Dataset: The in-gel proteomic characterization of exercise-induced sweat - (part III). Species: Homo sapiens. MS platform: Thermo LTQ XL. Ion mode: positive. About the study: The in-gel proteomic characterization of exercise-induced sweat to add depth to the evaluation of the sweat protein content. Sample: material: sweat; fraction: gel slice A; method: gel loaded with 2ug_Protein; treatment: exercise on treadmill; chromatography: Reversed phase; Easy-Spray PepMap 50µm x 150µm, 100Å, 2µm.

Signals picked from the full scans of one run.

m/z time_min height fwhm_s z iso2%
984.271 37.97 8.5e5 31 - -
733.895 37.97 2.9e5 23 2 -
911.908 37.97 2.7e5 23 2 -
1193.561 37.97 1.2e5 38 1 -
766.733 37.97 1.2e5 31 3 -
981.868 37.97 1.1e5 23 - -
967.661 37.97 7.6e4 76 - -
746.380 37.97 5.7e4 38 - -
967.261 37.97 5.1e4 75 - -
950.257 37.97 5.0e4 30 - -
984.672 38.09 2.9e6 30 - -
985.072 38.09 2.2e6 30 - -
984.472 38.09 2.0e6 30 - -
985.272 38.09 1.6e6 46 - -
932.449 38.09 3.0e5 38 - -
985.873 38.09 1.6e5 45 - -
967.860 38.09 7.7e4 38 - -
597.283 38.09 6.3e4 89 - -
981.466 38.09 6.1e4 30 1 -
968.060 38.09 5.8e4 60 - -
958.058 38.09 4.8e4 82 - -
729.631 38.22 3.3e5 23 - -
729.882 38.22 2.6e5 23 - -
729.381 38.22 1.8e5 45 - -
903.434 38.22 1.1e5 176 - -
828.410 38.22 6.6e4 23 3 -
958.657 38.22 5.5e4 107 - -
964.464 38.34 1.5e6 45 1 -
964.263 38.34 1.3e6 52 1 -
964.664 38.34 1.0e6 108 - -
964.063 38.34 9.0e5 45 1 -
964.863 38.34 7.0e5 132 - -
1203.910 38.34 3.4e5 45 3 -
1205.077 38.34 1.5e5 45 2 -
1205.328 38.34 1.5e5 37 - -
1015.467 38.34 1.3e5 45 - -
837.753 38.34 1.0e5 30 3 -
1205.828 38.34 1.0e5 45 - -
1015.671 38.34 1.0e5 45 - -
903.684 38.34 8.5e4 76 - -
539.049 38.34 6.4e4 30 - -
902.933 38.34 6.1e4 67 1 -
870.540 38.34 6.0e4 22 - -
547.749 38.34 5.6e4 130 - -
839.694 38.47 5.6e5 30 - -
839.443 38.47 5.1e5 30 2 -
835.939 38.47 4.1e5 30 - -
839.192 38.47 3.1e5 30 1 -
835.689 38.47 2.5e5 30 1 -
1018.433 38.47 1.6e5 38 - -
1015.271 38.47 1.3e5 62 - -
1015.071 38.47 1.3e5 37 - -
990.271 38.47 1.2e5 37 - -
990.673 38.47 1.0e5 62 - -
990.872 38.47 9.6e4 45 - -
832.187 38.47 8.9e4 30 - -
990.471 38.47 7.4e4 62 - -
967.460 38.47 6.9e4 171 - -
1016.541 38.47 6.4e4 30 2 -
831.935 38.47 6.0e4 30 - -
834.939 38.47 5.4e4 30 2 -
760.318 38.47 5.3e4 30 - -
1014.871 38.59 8.0e4 37 1 -
958.857 38.59 5.8e4 101 - -
973.265 38.59 5.3e4 45 - -
987.675 38.72 2.8e6 31 1 -
987.475 38.72 2.7e6 31 1 -
987.875 38.72 2.1e6 40 1 -
987.275 38.72 1.7e6 31 1 -
988.075 38.72 1.3e6 40 1 -
987.074 38.72 6.7e5 31 - -
1134.033 38.72 4.1e5 23 - -
932.449 38.72 3.4e5 38 - -
932.199 38.72 2.8e5 85 2 -
1134.283 38.72 2.6e5 40 - -
911.908 38.72 1.9e5 30 1 -
823.230 38.72 1.8e5 48 - -
932.950 38.72 1.4e5 61 - -
1016.427 38.72 9.4e4 30 - -
1080.182 38.72 7.0e4 53 1 -
604.793 38.72 5.5e4 47 - -
823.732 38.72 5.3e4 23 - -
1243.931 38.84 7.0e4 62 - -
969.133 38.96 1.9e5 25 3 -
965.664 38.96 4.8e4 161 - -
1017.873 39.10 1.2e5 55 - -
953.452 39.10 8.5e4 33 2 -
733.719 39.10 8.1e4 32 - -
1206.079 39.10 5.0e4 124 - -
1018.074 39.25 1.7e5 40 - -
1018.274 39.25 9.0e4 88 - -
1018.472 39.25 8.7e4 55 - -
1017.674 39.25 8.1e4 48 1 -
717.698 39.25 6.9e4 32 - -
832.192 39.38 2.2e6 31 - -
831.942 39.38 2.1e6 31 2 -
831.691 39.38 1.2e6 31 1 -
827.687 39.38 2.5e5 63 2 -
1001.535 39.38 2.0e5 31 2 -
827.437 39.38 1.9e5 31 2 -
1108.919 39.38 1.7e5 23 - -
1109.253 39.38 1.6e5 23 - -
1109.590 39.38 1.2e5 31 - -
1058.579 39.38 1.2e5 23 - -
944.022 39.38 8.5e4 23 2 -
772.945 39.38 7.7e4 31 - -
994.662 39.38 7.1e4 112 - -
835.695 39.49 4.4e6 31 - -
835.445 39.49 4.1e6 31 2 -
835.194 39.49 2.4e6 31 1 -
1008.543 39.49 4.7e5 48 2 -
1137.286 39.49 4.4e5 31 1 -
831.190 39.49 4.4e5 55 - -
1114.259 39.49 3.0e5 23 - -
830.941 39.49 2.7e5 23 2 -
1137.787 39.49 2.6e5 47 - -
779.953 39.49 1.9e5 48 2 -
951.030 39.49 1.8e5 23 2 -
1114.594 39.49 1.7e5 23 - -
1065.085 39.49 1.5e5 23 2 -
1209.603 39.49 1.4e5 31 1 -
605.304 39.49 1.3e5 31 2 -
830.692 39.49 1.3e5 23 - -
1108.555 39.49 1.0e5 39 - -
894.008 39.49 1.0e5 23 2 -
1023.055 39.49 9.6e4 23 2 -
1015.928 39.49 8.4e4 31 2 -
836.493 39.49 8.2e4 31 2 -
714.432 39.49 7.2e4 31 2 -
1114.927 39.49 7.1e4 38 - -
758.415 39.49 7.1e4 31 1 -
827.187 39.49 6.9e4 31 - -
1116.111 39.49 6.9e4 38 - -
1045.564 39.49 6.9e4 23 1 -
821.062 39.49 6.6e4 38 - -
823.448 39.49 6.4e4 31 - -
994.862 39.49 6.1e4 88 - -
1013.475 39.49 5.5e4 71 3 -
1201.684 39.49 5.4e4 23 - -
465.281 39.49 5.0e4 23 - -
834.397 39.49 4.8e4 23 - -
1137.036 39.63 2.4e5 38 2 -
1141.040 39.63 1.2e5 55 - -
1136.784 39.63 1.0e5 38 - -
1141.540 39.63 7.8e4 47 - -
995.062 39.63 6.4e4 88 - -
1173.241 39.63 5.8e4 32 - -
1140.790 39.76 8.5e4 63 2 -
1166.300 39.89 3.1e5 32 1 -
1166.050 39.89 2.8e5 40 2 -
1166.801 39.89 1.9e5 32 - -
1010.481 39.89 8.7e4 24 - -
1010.881 39.89 7.7e4 24 - -
1165.799 39.89 7.1e4 63 - -
1011.081 39.89 6.9e4 32 - -
1010.681 39.89 5.2e4 32 - -
907.987 40.02 2.8e5 24 - -
840.441 40.02 9.0e4 48 - -
1169.552 40.02 7.2e4 24 2 -
1169.803 40.02 6.4e4 74 2 -
838.427 40.15 9.4e4 25 - -
962.464 40.29 2.9e5 33 - -
1089.511 40.43 1.7e5 25 - -
683.028 40.43 4.9e4 25 - -
832.439 40.85 9.9e5 33 1 -
832.689 40.85 6.8e5 33 - -
832.939 40.85 3.5e5 33 - -
833.191 40.85 1.5e5 33 - -
1109.575 40.85 9.0e4 33 - -
611.355 40.85 6.3e4 50 - -
1210.582 40.85 6.1e4 58 1 -
1109.917 40.85 5.8e4 42 - -
836.192 40.99 1.1e6 33 1 -
836.442 40.99 5.4e5 33 - -
836.692 40.99 2.4e5 33 - -
1113.920 40.99 1.8e5 33 1 -
1114.254 40.99 1.7e5 33 1 -
1114.588 40.99 1.1e5 42 - -
836.942 40.99 9.6e4 42 - -
779.952 40.99 8.2e4 67 - -
651.860 41.12 3.8e5 24 2 -
923.021 41.12 2.3e5 24 - -
963.800 41.12 6.1e4 24 - -
665.329 41.26 9.8e4 25 3 -
767.379 41.26 5.2e4 25 - -
633.368 41.40 7.4e4 42 2 -
861.117 41.40 5.3e4 42 - -
1023.555 41.40 4.8e4 58 - -
691.949 41.54 6.9e4 25 - -
1066.009 41.54 6.0e4 50 - -
691.749 41.54 5.8e4 34 - -
1032.546 41.82 1.2e5 25 1 -
1032.880 41.82 1.0e5 25 - -
1033.214 41.82 5.8e4 25 - -
655.381 41.96 6.8e4 41 2 -
1134.529 42.09 1.1e5 33 - -
1134.280 42.09 9.8e4 33 - -
1134.779 42.09 5.5e4 41 - -
913.476 42.37 2.4e5 33 - -
862.919 42.37 9.5e4 25 - -
1024.525 42.51 6.4e4 25 - -
562.015 42.65 6.3e4 58 - -
784.875 42.92 3.8e5 25 - -
963.467 43.06 2.4e5 33 3 -
905.265 43.06 1.8e5 50 - -
904.864 43.06 1.5e5 25 1 -
907.867 43.06 7.3e4 25 - -
904.663 43.06 6.9e4 25 - -
908.067 43.06 5.1e4 75 - -
901.866 43.76 7.5e5 33 - -
901.665 43.76 6.3e5 33 1 -
902.066 43.76 6.3e5 33 - -
902.266 43.76 4.9e5 33 - -
902.465 43.76 2.8e5 83 - -
904.868 43.76 2.4e5 34 - -
901.465 43.76 2.4e5 50 - -
905.067 43.76 1.8e5 42 1 -
1127.080 43.76 1.4e5 25 - -
1126.830 43.76 1.2e5 25 2 -
1127.582 43.76 9.4e4 33 1 -
904.268 43.76 8.0e4 25 - -
898.862 43.76 7.2e4 34 1 -
441.991 43.76 5.9e4 34 - -
899.063 43.76 5.4e4 25 - -
898.661 43.76 5.0e4 42 1 -
904.668 43.89 2.3e5 34 - -
904.468 43.89 1.5e5 42 1 -
898.462 43.89 5.4e4 34 - -
831.760 44.03 2.3e5 25 3 -
968.141 44.03 1.8e5 25 3 -
1115.978 44.18 2.0e5 72 - -
1115.779 44.18 1.3e5 34 - -
1115.579 44.18 5.6e4 34 - -
1216.525 44.18 5.3e4 34 - -
930.151 44.32 7.7e5 34 3 -
929.984 44.32 5.0e5 34 3 -
1116.179 44.32 2.1e5 72 - -
929.817 44.32 1.8e5 34 - -
1116.379 44.32 1.8e5 81 - -
801.740 44.32 1.6e5 26 3 -
1116.578 44.32 1.5e5 98 - -
869.961 44.46 8.8e4 34 - -
869.710 44.46 8.2e4 26 2 -
902.865 44.46 6.9e4 43 - -
826.080 44.60 6.3e4 38 - -
927.486 44.86 4.3e6 30 3 -
927.319 44.86 2.5e6 30 3 -
1112.981 44.86 1.3e6 38 - -
1112.781 44.86 1.2e6 38 - -
1113.181 44.86 1.0e6 72 - -
927.153 44.86 9.0e5 30 - -
1113.380 44.86 8.1e5 72 - -
1112.580 44.86 6.4e5 38 - -
924.649 44.86 3.5e5 38 3 -
1112.381 44.86 2.6e5 21 - -
958.134 44.86 2.5e5 21 3 -
924.483 44.86 2.3e5 30 3 -
1110.835 44.86 1.7e5 38 - -
1110.586 44.86 1.6e5 30 2 -
1143.095 44.86 1.4e5 38 - -
1142.845 44.86 1.3e5 30 2 -
795.417 44.86 1.2e5 30 - -
931.150 44.86 1.1e5 98 1 17
779.952 44.86 1.1e5 38 2 -
924.317 44.86 9.8e4 38 - -
878.436 44.86 9.7e4 89 1 18
1143.597 44.86 9.4e4 30 - -
795.274 44.86 9.3e4 47 - -
779.368 44.86 8.5e4 38 1 -
1008.542 44.86 8.5e4 38 2 -
1109.977 44.86 8.4e4 38 - -
1111.335 44.86 8.4e4 80 - -
1138.841 44.86 7.7e4 21 1 -
1035.809 44.86 7.6e4 21 - -
794.987 44.86 7.5e4 21 - -
1110.373 44.86 7.4e4 89 - -
1110.179 44.86 7.2e4 30 - -
1035.558 44.86 7.2e4 21 2 -
1068.070 44.86 6.7e4 38 - -
1003.794 44.86 6.6e4 38 2 -
1142.593 44.86 6.4e4 47 - -
795.131 44.86 6.3e4 47 - -
921.981 44.86 6.2e4 30 2 -
1436.698 44.86 6.2e4 38 1 -
1096.582 44.86 5.7e4 21 - -
1390.724 44.86 5.6e4 30 2 -
1001.252 44.86 5.6e4 21 - -
1004.044 44.86 5.4e4 21 - -
972.729 44.86 5.4e4 38 - -
1171.367 44.86 5.2e4 30 - -
991.520 44.86 4.9e4 80 1 -
1116.779 44.98 1.0e5 47 - -
1390.974 44.98 6.6e4 64 - -
1109.777 44.98 6.0e4 38 - -
1116.979 44.98 5.8e4 81 - -
928.318 45.52 7.7e5 89 1 -
1113.581 45.52 5.4e5 80 - -
928.485 45.52 3.7e5 89 - -
1113.781 45.52 3.0e5 80 - -
928.652 45.52 2.0e5 80 - -
1113.981 45.52 1.6e5 89 - -
925.815 45.52 1.0e5 58 - -
1114.180 45.52 8.1e4 50 - -
1111.585 45.52 6.5e4 50 - -
1067.754 45.52 6.0e4 25 - -
925.984 45.52 6.0e4 72 - -
1067.354 45.52 6.0e4 25 - -
1143.845 45.52 5.0e4 97 - -
1067.956 45.52 4.8e4 25 - -
928.817 45.66 8.3e4 42 - -
1140.095 46.08 6.0e4 34 2 -
392.992 46.08 5.6e4 42 - -
946.824 46.22 6.1e4 66 3 -
1064.154 46.36 2.6e5 34 - -
1064.355 46.36 2.2e5 25 - -
1064.555 46.36 2.2e5 34 - -
1063.954 46.36 1.4e5 34 - -
1064.755 46.36 1.2e5 42 - -
1063.753 46.36 6.6e4 42 - -
1064.954 47.04 7.2e4 50 - -
1041.346 47.04 6.0e4 25 - -
1046.952 47.04 5.3e4 25 1 -
1041.546 47.04 5.1e4 34 - -
1047.352 47.04 4.9e4 34 - -
1065.153 47.19 5.4e4 33 - -
1023.533 47.33 5.5e4 25 1 -
916.479 49.82 2.3e5 26 1 -
916.813 49.82 1.7e5 26 1 -
917.147 49.82 9.9e4 26 - -
366.924 51.04 6.0e4 78 1 12
505.334 52.60 5.4e4 69 1 4
563.376 56.81 2.7e5 54 1 6
541.394 56.81 9.4e4 54 1 6
371.258 58.22 1.1e5 43 - -
407.300 58.34 1.9e5 20 - -
415.211 58.67 5.4e6 22 - -
658.481 58.67 3.9e5 27 - -
465.342 58.79 1.3e5 30 1 -
523.384 58.79 7.1e4 30 1 -
853.584 59.19 5.0e4 34 1 13
848.629 59.19 4.9e4 25 1 -
911.626 59.33 1.2e5 25 1 -
427.303 60.32 9.6e4 33 - -
987.675 60.99 1.4e5 25 - -
987.475 60.99 1.3e5 25 - -
984.873 60.99 1.2e5 25 - -
984.672 60.99 1.1e5 25 - -
987.875 60.99 1.0e5 25 - -
985.073 60.99 9.8e4 33 - -
984.473 60.99 8.3e4 33 1 -
988.076 60.99 8.1e4 33 - -
985.273 60.99 7.1e4 33 - -
988.275 60.99 5.8e4 25 - -
1234.343 60.99 5.7e4 25 - -
1230.839 60.99 5.0e4 25 2 -
1112.981 61.27 6.3e4 34 1 -
1113.180 61.27 5.5e4 34 - -
1112.780 61.27 5.1e4 34 1 -
927.485 61.27 4.9e4 34 3 -
